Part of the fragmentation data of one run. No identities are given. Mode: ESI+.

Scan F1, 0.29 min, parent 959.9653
mz,intensity
115.034,81
305.250,70
376.366,68
614.393,63
617.226,43
642.299,75
724.730,63
805.323,35
807.035,63
810.151,81
825.970,35
840.132,63
848.344,35
870.780,68
920.970,28
922.013,63
958.016,53
958.354,60
959.968,999

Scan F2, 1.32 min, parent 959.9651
mz,intensity
305.252,60
489.923,46
501.601,28
557.977,19
608.060,32
624.602,50
713.469,28
730.182,48
738.574,55
790.008,37
795.676,53
796.753,27
814.645,19
825.967,72
863.348,32
873.051,34
877.223,35
895.115,35
943.263,19
957.908,34
958.025,62
959.970,999

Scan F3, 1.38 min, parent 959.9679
mz,intensity
463.693,30
566.770,51
570.267,55
573.671,63
615.107,27
703.337,87
717.461,55
730.609,40
738.871,34
744.386,42
799.529,46
911.946,34
914.233,32
950.210,51
957.989,72
959.962,999

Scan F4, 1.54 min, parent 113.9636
mz,intensity
79.020,968
84.945,874
89.950,999
90.948,780
100.005,999

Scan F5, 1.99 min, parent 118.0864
mz,intensity
76.935,85
112.010,95
118.086,999

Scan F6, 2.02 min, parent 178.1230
mz,intensity
98.975,64
119.052,221
131.003,51
132.000,119
149.012,111
154.920,106
155.126,64
163.073,128
178.125,999

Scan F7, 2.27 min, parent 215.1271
mz,intensity
111.081,78
125.982,87
131.925,81
150.966,75
155.978,75
169.945,48
186.153,96
190.963,93
191.966,69
192.980,48
200.994,129
202.089,93
206.971,69
215.128,999

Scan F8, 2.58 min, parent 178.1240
mz,intensity
94.900,130
119.048,96
131.002,53
136.928,115
144.040,154
145.016,91
149.016,221
150.009,154
158.969,82
178.123,999

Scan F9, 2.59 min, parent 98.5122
mz,intensity
77.999,471
86.005,209
87.004,999
88.001,124
96.011,580

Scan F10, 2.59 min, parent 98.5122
mz,intensity
78.000,259
87.005,999
90.942,107
96.008,656

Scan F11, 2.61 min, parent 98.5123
mz,intensity
86.005,180
87.004,946
96.008,999
96.049,213
97.007,226

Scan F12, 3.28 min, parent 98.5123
mz,intensity
90.948,288
96.008,999

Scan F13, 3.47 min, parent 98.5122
mz,intensity
78.001,215
86.006,90
87.005,999
95.011,339
96.010,626

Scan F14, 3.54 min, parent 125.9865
mz,intensity
84.960,999
102.971,217
106.005,103
116.974,89
124.060,124

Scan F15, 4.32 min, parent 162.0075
mz,intensity
94.941,640
94.992,948
95.020,435
95.069,487
107.020,819
116.993,589
117.070,615
133.099,615
139.982,410
141.019,589
144.988,794
151.064,999

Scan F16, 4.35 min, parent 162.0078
mz,intensity
102.973,447
116.967,358
128.050,447
130.993,283
138.962,418
140.059,418
148.061,209
148.158,477
149.066,656
150.034,209
160.075,999

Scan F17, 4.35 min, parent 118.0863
mz,intensity
83.047,125
118.088,999

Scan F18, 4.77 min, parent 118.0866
mz,intensity
86.020,107
118.088,999

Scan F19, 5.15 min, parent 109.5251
mz,intensity
78.002,500
86.006,702
87.001,459
95.011,500
96.010,999
98.971,243
99.946,297

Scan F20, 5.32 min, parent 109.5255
mz,intensity
86.005,416
87.001,236
96.011,999
98.015,402
105.016,319

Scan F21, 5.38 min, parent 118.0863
mz,intensity
116.002,58
118.086,999

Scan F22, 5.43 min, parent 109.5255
mz,intensity
79.020,55
87.007,68
89.005,80
90.625,65
97.513,238
98.512,999

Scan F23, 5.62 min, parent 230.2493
mz,intensity
88.078,80
183.977,90
203.009,97
205.018,76
230.252,999

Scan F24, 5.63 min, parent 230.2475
mz,intensity
82.073,74
85.101,96
97.992,146
109.098,56
138.907,58
173.019,42
179.020,50
188.923,80
196.926,35
212.234,56
214.985,74
216.045,29
217.138,93
225.051,77
226.973,77
230.250,999

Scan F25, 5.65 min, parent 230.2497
mz,intensity
85.102,76
129.957,148
131.956,101
166.915,101
178.978,79
195.982,43
196.124,79
206.002,76
212.924,119
216.094,137
223.084,101
226.105,72
230.247,999

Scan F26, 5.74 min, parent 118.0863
mz,intensity
103.959,80
118.087,999

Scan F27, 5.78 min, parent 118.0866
mz,intensity
101.061,136
118.087,999

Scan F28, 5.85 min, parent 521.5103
mz,intensity
95.079,112
159.007,112
177.022,135
223.073,105
250.911,116
290.077,139
306.873,105
333.101,124
337.174,135
350.926,112
361.912,120
369.044,108
381.230,139
390.816,112
395.406,151
409.029,93
431.699,147
435.204,120
442.676,105
454.173,139
459.534,120
461.031,101
470.423,112
471.765,120
474.039,97
475.400,108
485.090,124
491.493,159
495.433,108
498.492,469
499.006,116
502.760,101
503.111,132
507.500,999
507.701,112
511.996,135

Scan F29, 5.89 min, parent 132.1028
mz,intensity
86.096,999
112.030,69
113.964,67
132.104,727

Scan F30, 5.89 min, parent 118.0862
mz,intensity
87.507,67
94.946,57
118.088,999

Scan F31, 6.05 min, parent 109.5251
mz,intensity
82.014,264
87.006,999
90.990,416
96.012,375
107.021,458

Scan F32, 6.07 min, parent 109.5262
mz,intensity
87.003,999
96.010,810
99.994,864
107.019,324

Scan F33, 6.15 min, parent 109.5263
mz,intensity
86.009,286
87.004,999
88.952,160
96.008,226
97.010,266
98.021,200
107.028,180

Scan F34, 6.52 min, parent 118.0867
mz,intensity
117.073,138
118.065,112
118.086,999

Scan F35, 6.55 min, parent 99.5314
mz,intensity
87.004,985
96.008,999

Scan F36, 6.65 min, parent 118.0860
mz,intensity
98.017,188
118.086,999

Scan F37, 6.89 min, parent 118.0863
mz,intensity
117.213,106
118.087,999

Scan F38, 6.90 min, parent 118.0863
mz,intensity
117.073,159
118.041,35
118.086,999
118.124,76

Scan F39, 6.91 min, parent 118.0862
mz,intensity
94.011,135
118.086,999

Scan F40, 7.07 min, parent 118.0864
mz,intensity
104.018,173
118.086,999

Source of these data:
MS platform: maXis
Method: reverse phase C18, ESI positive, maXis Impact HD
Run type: blank
Dataset: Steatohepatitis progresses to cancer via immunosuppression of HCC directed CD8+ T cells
